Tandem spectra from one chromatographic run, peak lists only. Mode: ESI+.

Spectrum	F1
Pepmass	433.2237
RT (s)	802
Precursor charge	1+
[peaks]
415.2122   100%; 231.1127   43%
215.1180   12%; 273.8183   3%
173.1072   2%; 156.0808   1%

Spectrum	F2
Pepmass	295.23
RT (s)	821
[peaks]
277.2158   100%; 273.8180   17%
259.2055   3%; 284.0766   3%
165.1269   2%; 211.1685   2%
252.2201   2%; 264.1049   2%
249.2194   2%; 177.1279   2%
265.9922   2%; 274.1801   2%
282.9557   2%; 213.8731   2%
71.0887   2%; 199.9012   2%
80.0922   1%; 77.9550   1%

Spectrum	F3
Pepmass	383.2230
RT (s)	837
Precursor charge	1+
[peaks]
240.1492   100%; 241.1526   11%
144.0809   10%

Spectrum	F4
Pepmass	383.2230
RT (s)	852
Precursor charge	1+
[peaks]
240.1492   100%; 144.0807   13%
241.1526   13%; 145.0842   1%

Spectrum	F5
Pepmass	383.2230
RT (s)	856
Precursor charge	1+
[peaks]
240.1492   100%; 241.1526   14%
144.0808   13%; 145.0842   1%

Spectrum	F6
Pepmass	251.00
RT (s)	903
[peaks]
174.9921   100%; 98.9843   70%
240.9151   3%; 92.0030   2%
159.8074   2%; 185.9144   2%
205.2471   2%; 111.0844   2%
103.9397   2%

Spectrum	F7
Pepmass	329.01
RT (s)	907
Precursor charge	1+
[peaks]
252.9972   100%; 251.0003   53%
174.9923   33%; 176.9892   15%
98.9844   14%; 273.8185   11%
252.0035   8%; 311.2217   3%
264.1040   2%; 284.0789   2%
310.2365   1%; 252.2106   1%
154.0921   1%; 266.0452   1%
216.0188   1%; 239.0322   1%
308.1125   1%; 168.0733   1%

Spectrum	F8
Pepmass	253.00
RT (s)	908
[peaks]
98.9843   100%; 174.9922   74%
176.9892   71%; 112.0959   4%
126.8274   4%; 159.8299   4%
123.1157   4%; 87.1083   4%
81.8822   4%; 66.9225   4%
216.1021   4%; 63.0550   4%
93.9417   3%; 62.9407   3%

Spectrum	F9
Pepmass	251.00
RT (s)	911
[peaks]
174.9921   100%; 98.9842   69%
193.0021   3%; 150.1790   2%
201.2275   2%; 206.0762   2%
112.0939   2%; 79.9914   2%
103.1199   2%; 128.8812   2%
62.0827   2%; 135.0269   2%

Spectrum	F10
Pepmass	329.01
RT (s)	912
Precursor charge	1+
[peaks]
252.9970   100%; 251.0000   54%
174.9921   33%; 176.9890   15%
98.9842   15%; 252.0033   7%
273.8177   2%; 284.0775   2%
311.2219   2%; 252.2216   2%
293.2103   2%; 272.1298   1%
272.9823   1%; 272.3036   1%
273.3409   1%; 266.0421   1%
273.3078   1%; 272.0157   1%

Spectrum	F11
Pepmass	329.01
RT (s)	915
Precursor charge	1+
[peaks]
252.9971   100%; 251.0001   54%
174.9922   32%; 176.9890   14%
98.9843   12%; 273.8180   10%
252.0038   7%; 311.2212   3%
284.0783   2%; 252.2231   1%
293.2112   1%; 252.8220   1%
251.1742   1%; 283.0598   1%
196.1576   1%; 95.9187   1%
167.1271   1%; 266.0807   1%

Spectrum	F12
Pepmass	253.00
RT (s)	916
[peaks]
98.9844   100%; 174.9923   67%
176.9893   64%; 241.1433   6%
108.9367   5%; 192.1859   5%
201.1189   4%; 89.0969   4%
234.9831   4%; 141.1232   4%
141.0034   4%; 148.0206   4%
168.0192   4%; 118.0424   3%
120.8516   3%

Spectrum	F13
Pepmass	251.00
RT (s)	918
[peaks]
174.9921   100%; 98.9843   74%
234.9998   2%; 174.0954   2%
189.9017   2%; 193.0028   2%
234.1898   2%

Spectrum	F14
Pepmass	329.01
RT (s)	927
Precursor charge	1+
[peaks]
252.9970   100%; 251.0000   59%
174.9921   33%; 176.9891   16%
98.9843   13%; 273.8182   10%
252.0034   7%; 311.2223   5%
293.2110   4%; 284.0785   2%
283.0602   2%; 264.1047   1%
177.9063   1%; 306.1111   1%
252.2165   1%; 266.1596   1%
271.7971   1%; 266.0175   1%

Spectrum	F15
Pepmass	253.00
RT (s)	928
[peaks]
98.9843   100%; 174.9921   77%
176.9892   68%; 244.9687   5%
140.0676   5%; 126.0977   4%
112.0969   4%; 133.1246   4%
146.1675   4%; 146.0691   4%

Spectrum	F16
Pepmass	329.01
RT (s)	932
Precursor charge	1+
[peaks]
252.9969   100%; 250.9999   54%
174.9920   32%; 176.9890   16%
98.9842   15%; 273.8177   10%
252.0035   7%; 293.2104   5%
311.2211   4%; 284.0776   2%
264.1031   2%; 252.2229   1%
275.2018   1%; 88.1010   1%
129.1259   1%; 81.0697   1%
277.2687   1%; 197.9951   1%

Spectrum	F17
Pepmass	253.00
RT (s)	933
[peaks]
98.9842   100%; 174.9920   59%
176.9890   55%; 73.0768   4%
244.9438   4%; 144.9614   4%
118.0792   4%; 164.1645   4%
73.0263   4%; 123.0344   3%
105.9733   3%

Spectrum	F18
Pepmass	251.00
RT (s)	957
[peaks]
174.9920   100%; 98.9842   69%
140.0105   3%; 190.1627   2%
85.0187   2%; 184.1651   2%
176.9911   2%; 213.2324   2%
216.8209   2%; 109.8823   2%
174.2133   2%; 185.2148   2%
100.9113   2%

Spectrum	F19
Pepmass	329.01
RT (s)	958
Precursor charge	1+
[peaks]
252.9968   100%; 250.9998   55%
174.9920   34%; 176.9889   16%
98.9842   13%; 273.8174   10%
252.0031   6%; 284.0772   2%
252.8225   1%; 253.1716   1%
147.1319   1%; 266.0233   1%
264.1035   1%; 252.2345   1%
93.9228   1%; 175.9953   1%
201.0135   1%; 272.9357   1%

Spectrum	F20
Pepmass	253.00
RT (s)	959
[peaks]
98.9844   100%; 176.9893   64%
174.9924   62%; 204.2592   6%
135.1169   5%; 106.1198   4%
63.0548   4%; 185.1996   4%
89.1035   4%; 55.9620   4%

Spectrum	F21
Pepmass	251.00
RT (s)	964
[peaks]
174.9920   100%; 98.9842   73%
175.0931   3%; 168.8553   2%
190.9565   2%; 237.0549   2%
193.0384   2%; 193.0027   2%
75.9065   2%; 120.9712   2%
227.1096   2%; 117.8835   2%
142.9227   2%; 136.1408   2%
124.0459   2%; 126.8645   2%

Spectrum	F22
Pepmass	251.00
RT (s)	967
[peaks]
174.9920   100%; 98.9842   71%
193.0025   3%; 191.8497   3%
158.8968   3%; 174.0568   2%
68.9445   2%; 243.7422   2%
158.1862   2%; 231.7478   2%
243.0722   2%; 104.0633   2%
123.9070   2%; 77.9244   2%

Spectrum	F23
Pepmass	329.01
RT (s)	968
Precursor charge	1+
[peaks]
252.9969   100%; 250.9999   54%
174.9920   32%; 176.9890   14%
98.9842   12%; 273.8178   11%
252.0028   7%; 185.1071   4%
284.0786   2%; 265.9983   1%
192.1684   1%; 302.0770   1%
265.8865   1%; 165.9197   1%

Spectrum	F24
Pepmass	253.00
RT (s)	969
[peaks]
98.9843   100%; 174.9923   69%
176.9892   67%; 79.8915   5%
219.9089   5%; 141.0028   4%
85.9448   4%; 105.0365   4%
105.1412   4%; 167.1893   4%
249.8554   4%; 151.9314   4%
99.9094   4%; 99.9080   4%

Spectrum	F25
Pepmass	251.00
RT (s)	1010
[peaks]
174.9920   100%; 98.9842   76%
200.9631   3%; 92.8716   2%
243.2857   2%; 246.1100   2%
202.9942   2%; 219.2336   2%
172.9903   2%; 95.0539   2%
138.0273   2%; 63.0546   2%
197.9638   2%; 67.9099   2%
62.0852   2%; 111.9070   2%

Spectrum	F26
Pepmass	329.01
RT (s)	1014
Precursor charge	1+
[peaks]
252.9968   100%; 250.9998   54%
174.9920   34%; 176.9890   14%
98.9842   12%; 273.8180   10%
252.0032   8%; 185.1073   4%
301.1324   3%; 319.1424   3%
231.1262   2%; 264.1033   2%
311.2209   2%; 252.2293   1%
249.1369   1%; 156.1300   1%
148.1264   1%; 270.8823   1%

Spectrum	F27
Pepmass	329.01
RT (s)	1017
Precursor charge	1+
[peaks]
252.9970   100%; 251.0000   53%
174.9921   34%; 98.9843   14%
176.9890   13%; 252.0033   7%
185.1071   4%; 273.8177   3%
301.1317   3%; 273.0496   2%
253.1725   2%; 272.8262   2%
311.2218   2%; 284.0783   2%
272.3080   2%; 272.0435   2%
272.9714   2%; 252.2365   1%

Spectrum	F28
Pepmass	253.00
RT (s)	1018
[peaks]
98.9843   100%; 176.9891   69%
174.9922   68%; 131.8359   5%
230.8017   5%; 71.9855   5%
95.0736   5%; 118.9536   4%
172.1358   4%; 159.1003   4%
153.0464   4%; 118.0494   4%

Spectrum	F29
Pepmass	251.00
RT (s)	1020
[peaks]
174.9921   100%; 98.9843   69%
88.9689   3%; 203.8007   3%
158.0609   2%; 243.8592   2%
148.8770   2%; 227.9543   2%
217.8448   2%; 103.9140   2%
67.9314   2%; 88.8740   2%
62.9683   2%; 82.0865   2%
155.8079   2%

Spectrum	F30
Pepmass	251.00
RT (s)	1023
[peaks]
174.9922   100%; 98.9843   79%
165.0888   3%; 148.9185   3%
220.7771   3%; 175.1173   3%
177.1487   2%; 169.0554   2%
192.2269   2%; 185.8799   2%
124.1651   2%; 178.9110   2%
199.7788   2%

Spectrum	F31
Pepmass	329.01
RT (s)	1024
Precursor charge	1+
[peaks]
252.9970   100%; 251.0000   57%
174.9921   38%; 176.9891   15%
98.9843   12%; 273.8178   11%
252.0031   7%; 311.2211   2%
284.0783   2%; 252.2304   2%
301.1322   2%; 314.3270   1%
298.7589   1%

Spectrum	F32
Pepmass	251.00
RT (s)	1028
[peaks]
174.9921   100%; 98.9843   62%
116.9951   4%; 77.0562   3%
160.1147   3%; 150.9178   2%
117.0711   2%; 222.0638   2%
192.1910   2%; 209.0294   2%
66.0809   2%; 134.8882   2%
96.9732   2%; 71.0158   2%
157.0109   2%; 209.0697   2%
173.0570   2%; 67.0432   2%

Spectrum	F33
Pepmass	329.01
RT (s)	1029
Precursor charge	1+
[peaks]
252.9969   100%; 250.9999   54%
174.9920   34%; 176.9890   16%
98.9842   13%; 273.8177   10%
252.0030   7%; 252.2121   2%
284.0784   2%; 311.2203   1%
229.9102   1%; 264.1051   1%
265.9281   1%; 229.2108   1%
265.8976   1%; 228.8070   1%
149.9310   1%; 318.7332   1%

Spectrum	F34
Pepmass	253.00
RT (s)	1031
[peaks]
98.9843   100%; 174.9922   73%
176.9891   68%; 122.1069   5%
134.1131   4%; 63.9349   4%
120.1588   4%; 239.1407   4%
73.9116   3%

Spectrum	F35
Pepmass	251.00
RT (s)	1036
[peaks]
174.9921   100%; 98.9843   75%
212.1317   3%; 199.2410   3%
75.0148   3%; 91.9956   3%
208.1682   2%; 187.2183   2%
92.0252   2%; 108.9280   2%
165.1240   2%; 147.8873   2%
175.0920   2%; 206.7716   2%
118.8460   2%; 63.0891   2%

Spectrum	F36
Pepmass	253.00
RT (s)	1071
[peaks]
98.9842   100%; 174.9921   69%
176.9890   66%; 175.9953   5%
216.0180   1%; 226.8861   1%
107.9769   1%; 58.0097   1%
154.0802   1%; 176.1096   1%
176.0636   1%; 136.0808   1%
120.9339   1%; 125.8988   1%
136.1467   1%; 163.1607   1%
99.0870   1%; 71.9424   1%

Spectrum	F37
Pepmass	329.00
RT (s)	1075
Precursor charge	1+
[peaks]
252.9968   100%; 250.9999   54%
174.9920   36%; 176.9890   18%
98.9842   17%; 252.0032   8%
273.8178   3%; 253.1711   1%
252.8229   1%; 175.9954   1%

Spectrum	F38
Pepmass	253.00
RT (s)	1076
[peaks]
98.9843   100%; 174.9922   65%
176.9891   65%; 175.9953   4%
193.0025   2%; 116.9947   1%
99.0268   1%; 99.0864   1%
125.0572   1%; 190.8350   1%
100.9887   1%; 98.9130   1%
118.1511   1%

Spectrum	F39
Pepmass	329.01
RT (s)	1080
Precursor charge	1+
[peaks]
252.9969   100%; 251.0000   53%
174.9920   35%; 176.9890   17%
98.9842   16%; 252.0033   8%
175.9953   1%; 253.1714   1%

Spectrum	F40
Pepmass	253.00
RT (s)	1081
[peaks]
98.9842   100%; 176.9890   68%
174.9921   65%; 175.9950   5%
124.8747   2%; 98.9424   2%
110.1087   2%; 63.0956   2%
207.0395   2%; 233.2778   1%
218.0175   1%; 249.2501   1%
63.0439   1%; 203.1028   1%
140.1512   1%

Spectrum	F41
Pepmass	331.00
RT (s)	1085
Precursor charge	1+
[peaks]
252.9969   100%; 254.9939   49%
312.2529   33%; 176.9890   32%
174.9920   19%; 254.0004   19%
98.9842   16%; 252.0033   9%
313.2566   5%; 251.0001   4%
273.8180   3%; 175.9953   3%
273.0515   3%; 313.2365   2%
272.7650   2%; 284.0780   2%
272.6957   2%; 295.2268   2%

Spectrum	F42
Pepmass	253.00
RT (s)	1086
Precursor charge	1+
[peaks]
98.9843   100%; 174.9922   64%
176.9890   62%; 118.0703   6%
136.8944   5%; 190.0076   5%
125.9322   5%; 74.9492   5%
101.0760   5%; 64.8943   5%
58.0025   5%

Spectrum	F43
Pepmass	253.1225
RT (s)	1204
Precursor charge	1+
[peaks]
105.0336   100%; 98.9845   13%
197.1166   10%; 176.9890   9%
174.9919   9%; 235.2057   4%
235.1681   4%; 63.9501   4%
229.0764   4%; 177.9026   4%
206.9714   3%; 215.2476   3%
75.9982   3%; 82.0717   3%
200.8029   3%; 173.8650   3%
146.8213   3%

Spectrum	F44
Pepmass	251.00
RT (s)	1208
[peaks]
174.9920   100%; 98.9842   81%
110.8617   3%; 74.8865   3%
243.3085   3%; 108.8895   2%
205.0176   2%; 157.0509   2%

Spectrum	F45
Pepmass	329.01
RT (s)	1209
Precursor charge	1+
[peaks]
252.9970   100%; 251.0000   52%
174.9921   32%; 176.9891   14%
98.9843   13%; 273.8181   12%
252.0031   9%; 264.1048   2%
284.0789   2%; 252.2105   2%
275.0982   1%; 266.0497   1%
253.1717   1%; 177.1635   1%
263.9878   1%; 158.0938   1%
305.8894   1%

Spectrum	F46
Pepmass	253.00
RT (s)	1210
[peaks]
98.9844   100%; 176.9893   65%
174.9923   63%; 222.2176   5%
164.8584   5%; 131.0616   5%
127.8291   4%; 228.1911   4%
203.0573   4%; 149.0122   4%
228.2521   4%

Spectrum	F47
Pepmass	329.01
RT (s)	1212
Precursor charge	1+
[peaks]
252.9971   100%; 251.0001   55%
174.9922   34%; 176.9892   16%
98.9843   14%; 273.8180   11%
252.0033   8%; 284.0776   2%
252.2103   1%; 253.1725   1%
264.1049   1%; 274.0077   1%
200.9766   1%; 134.9135   1%
308.9353   1%; 86.9519   1%

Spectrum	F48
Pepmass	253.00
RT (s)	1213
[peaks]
98.9843   100%; 174.9921   73%
176.9892   67%; 102.8486   5%
94.1078   5%; 71.8922   5%
112.1047   5%; 218.0761   5%
226.0018   5%; 188.1167   5%
83.9277   5%; 68.9110   5%
68.0352   4%; 80.0737   4%
154.1713   4%; 158.1750   4%
152.9279   4%; 122.9787   4%

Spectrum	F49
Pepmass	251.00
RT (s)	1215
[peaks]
174.9923   100%; 98.9844   73%
228.1783   3%; 124.1605   3%
73.0207   2%; 245.9886   2%
245.1485   2%; 166.8835   2%
77.9162   2%; 157.8361   2%
74.9679   2%; 88.9512   2%
60.0654   2%

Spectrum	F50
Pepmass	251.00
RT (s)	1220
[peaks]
174.9921   100%; 98.9843   80%
192.0279   4%; 68.9106   3%
155.0478   3%; 112.0844   3%
129.9360   3%; 204.1917   3%
193.1795   3%; 220.1090   3%
134.8364   3%; 96.9941   3%
77.9713   2%; 192.1329   2%
166.8091   2%

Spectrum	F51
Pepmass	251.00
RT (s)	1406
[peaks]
174.9921   100%; 98.9843   72%
204.2612   5%; 230.7583   4%
193.9655   3%; 132.0996   3%
209.9293   3%; 75.0286   3%
143.1272   3%; 81.8787   3%
243.7319   3%; 123.0632   3%
125.8484   3%; 134.8967   3%
155.0214   3%; 99.8839   3%

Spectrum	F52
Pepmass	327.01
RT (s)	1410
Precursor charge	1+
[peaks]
251.0002   100%; 174.9922   31%
273.8182   10%; 98.9843   7%
284.0793   1%; 252.2085   1%
204.2604   1%; 267.1078   1%
301.9676   1%

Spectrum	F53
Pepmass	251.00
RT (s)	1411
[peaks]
174.9920   100%; 98.9842   67%
204.2606   4%; 78.0975   3%
113.9603   3%; 84.1077   3%
71.0362   2%; 127.9449   2%
98.8712   2%; 155.0993   2%
93.0607   2%; 67.0093   2%
114.9259   2%; 58.0231   2%

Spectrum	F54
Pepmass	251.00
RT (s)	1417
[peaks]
174.9920   100%; 98.9842   82%
204.2622   4%; 145.8772   3%
79.9735   3%; 190.8680   3%
149.9699   3%; 234.8537   3%
239.9016   3%; 229.2106   3%
85.0862   3%; 91.0493   3%
83.8716   3%; 102.0663   3%

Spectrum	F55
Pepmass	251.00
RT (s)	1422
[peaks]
174.9921   100%; 98.9843   73%
204.2615   5%; 193.0014   4%
121.8613   3%; 82.9222   3%
240.2920   3%; 182.8912   3%
237.2822   3%; 73.9371   3%
216.0160   3%; 67.0563   3%
190.1712   3%; 167.1439   3%
77.1082   3%

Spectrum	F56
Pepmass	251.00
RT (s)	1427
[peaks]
174.9919   100%; 98.9842   75%
204.2620   4%; 192.0920   3%
118.0922   3%; 234.0300   3%
188.9914   3%; 227.1739   3%
72.9006   3%; 147.8559   2%
86.8778   2%; 88.9031   2%
132.9624   2%

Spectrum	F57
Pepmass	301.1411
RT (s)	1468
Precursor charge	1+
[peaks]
245.0780   100%; 273.8178   44%
283.2253   8%; 252.2269   7%
284.0795   7%; 204.2599   6%
166.0636   5%; 285.9734   5%
266.0213   5%; 227.0678   4%
88.9548   4%; 249.8245   4%
78.9968   4%; 280.7007   4%
123.0862   4%; 187.2407   4%
247.2432   4%

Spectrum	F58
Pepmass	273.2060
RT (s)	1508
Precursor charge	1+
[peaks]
259.1900   100%; 217.1432   54%
203.1275   28%; 185.1171   10%
139.1118   4%; 149.0960   4%
121.1012   2%; 167.1066   2%
241.1794   2%; 244.2632   1%
199.1330   1%; 215.0466   1%
171.1378   1%; 254.2472   1%

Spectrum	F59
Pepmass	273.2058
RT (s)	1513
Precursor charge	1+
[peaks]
259.1900   100%; 217.1433   54%
203.1275   28%; 185.1172   11%
139.1118   5%; 149.0961   3%
121.1012   2%; 199.1329   2%
241.1795   2%; 167.1066   2%
259.0089   1%

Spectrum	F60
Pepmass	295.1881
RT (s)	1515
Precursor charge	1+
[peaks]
189.0549   100%; 273.8182   57%
147.0445   26%; 189.0912   19%
277.2166   14%; 171.0439   10%
133.0648   9%; 204.2621   9%
284.0787   8%; 252.2252   8%
264.1062   7%; 235.1135   6%
170.1226   6%; 161.0663   6%
196.9779   5%; 128.0950   5%
239.8580   5%; 102.9013   5%

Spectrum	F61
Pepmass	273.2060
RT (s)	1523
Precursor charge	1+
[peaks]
259.1898   100%; 217.1431   54%
203.1274   27%; 185.1169   10%
139.1117   4%; 149.0960   4%
244.2634   3%; 121.1011   2%
167.1064   2%; 241.1795   2%
215.0464   1%; 199.1327   1%

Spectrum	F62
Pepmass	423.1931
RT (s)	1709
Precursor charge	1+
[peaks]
279.1743   100%; 301.1564   43%
133.0650   23%; 280.1778   17%
273.8182   15%; 319.1673   5%
239.1495   5%; 302.1598   4%
204.2610   3%; 240.1525   3%
284.0786   2%; 342.1834   2%
292.9139   2%; 252.2192   2%
262.0060   2%; 126.8823   2%
228.8925   2%; 265.8889   2%

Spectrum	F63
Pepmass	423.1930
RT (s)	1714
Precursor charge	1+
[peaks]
279.1741   100%; 301.1562   41%
273.8181   31%; 133.0649   19%
280.1773   14%; 239.1489   9%
405.2616   7%; 302.1595   6%
319.1660   6%; 284.0776   5%
127.1118   5%; 264.1057   4%
204.2605   4%; 252.2230   4%
314.3122   3%; 403.7241   3%
231.8490   3%; 416.3279   3%

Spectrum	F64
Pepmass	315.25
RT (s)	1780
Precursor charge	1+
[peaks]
259.1898   100%; 203.1273   41%
185.1170   16%; 139.1117   3%
241.1793   2%; 121.1011   2%
149.0959   1%; 273.8178   1%
167.1065   1%; 259.0089   1%

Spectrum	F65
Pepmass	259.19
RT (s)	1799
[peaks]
259.1899   100%; 203.1275   42%
185.1169   14%; 204.2622   4%
252.1888   4%; 78.9069   3%
125.0373   3%; 136.1313   2%
69.0767   2%; 203.2425   2%
224.9913   2%; 203.9953   2%
78.9307   2%; 67.9938   2%
143.9529   2%; 236.7895   2%
106.0788   2%; 181.1427   2%

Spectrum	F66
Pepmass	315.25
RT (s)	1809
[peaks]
259.1899   100%; 203.1275   31%
185.1169   10%; 273.8178   10%
260.1938   3%; 139.1114   2%
204.2596   1%; 241.1805   1%
258.7541   1%; 284.0783   1%
252.2038   1%; 111.0310   1%
265.9312   1%

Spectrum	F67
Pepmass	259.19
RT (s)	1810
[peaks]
259.1898   100%; 203.1277   37%
185.1169   11%; 252.2144   8%
204.2614   6%; 254.1492   5%
143.9225   5%; 182.0237   5%
236.8049   5%; 66.8883   5%
120.1470   5%; 80.0191   4%
115.9685   4%

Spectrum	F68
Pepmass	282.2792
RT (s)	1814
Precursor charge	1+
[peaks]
265.2519   100%; 247.2414   71%
273.8181   12%; 266.2549   10%
248.2442   9%; 252.2179   9%
225.1123   9%; 273.0515   9%
272.7149   8%; 272.8846   6%
272.3245   6%; 272.8046   5%
133.0446   5%; 273.1649   5%
272.2700   5%; 263.1837   5%
184.1674   5%; 272.0796   5%

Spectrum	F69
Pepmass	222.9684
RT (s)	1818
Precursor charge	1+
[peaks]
160.9763   100%; 124.9996   13%
98.9841   12%; 204.2586   4%
125.1361   3%; 176.0552   3%
200.9781   3%; 147.0219   3%
179.8212   3%; 210.2593   3%
115.8658   3%; 96.9316   3%
159.9202   3%; 126.8574   2%
192.9492   2%; 193.9089   2%
220.7515   2%; 101.0682   2%

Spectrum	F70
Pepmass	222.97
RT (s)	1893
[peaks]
160.9763   100%; 204.2591   9%
124.9998   9%; 182.8033   5%
61.0123   5%; 220.1655   5%
166.9871   5%; 103.0300   5%
68.0515   5%; 126.1468   5%
64.0427   4%; 119.8429   4%

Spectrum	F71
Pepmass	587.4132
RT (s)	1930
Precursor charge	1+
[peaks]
331.1716   100%; 273.8180   62%
332.1747   12%; 204.2609   11%
329.4040   10%; 252.2023   9%
448.3554   9%; 309.7318   7%
282.9000   7%; 492.9725   7%
548.0088   7%; 354.7099   7%
499.3251   7%; 276.1836   6%
486.8600   6%; 265.9189   6%
276.7040   6%; 164.8428   6%

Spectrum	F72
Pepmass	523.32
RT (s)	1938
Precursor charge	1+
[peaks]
463.3018   100%; 464.3053   24%
365.2651   24%; 403.2809   10%
273.8175   8%; 366.2690   3%
404.2838   3%; 381.2982   2%
284.0775   1%; 448.3544   1%
284.2654   1%; 204.2570   1%
463.7380   1%; 283.2624   1%

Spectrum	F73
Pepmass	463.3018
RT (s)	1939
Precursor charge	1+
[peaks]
403.2807   100%; 404.2840   19%
381.2986   12%; 273.8176   7%
284.0778   5%; 272.6993   5%
448.3402   5%; 272.2883   4%
272.2708   4%; 329.3929   4%
272.0274   4%; 252.1917   4%
204.2602   3%; 272.1501   3%
161.9010   3%; 273.2155   3%
271.7734   3%; 197.0153   3%

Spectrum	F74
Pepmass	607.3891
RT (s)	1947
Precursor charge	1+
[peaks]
551.3266   100%; 495.2643   33%
273.8174   23%; 284.0768   5%
252.1973   4%; 204.2542   4%
264.1026   4%; 448.3500   4%
552.3284   3%; 329.4005   3%
256.2276   3%; 321.0443   3%
358.9909   2%; 232.0226   2%
555.6566   2%; 558.3667   2%
380.8205   2%; 205.9132   2%

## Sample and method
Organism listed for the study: Bacteria
Instrument: LTQ Orbitrap
Run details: material: fermentation extract (cells and resin, ethyl acetate); strain: isolate KP093; medium: ISP-2 broth with sea salt; method: LTQ Orbitrap positive mode
Project: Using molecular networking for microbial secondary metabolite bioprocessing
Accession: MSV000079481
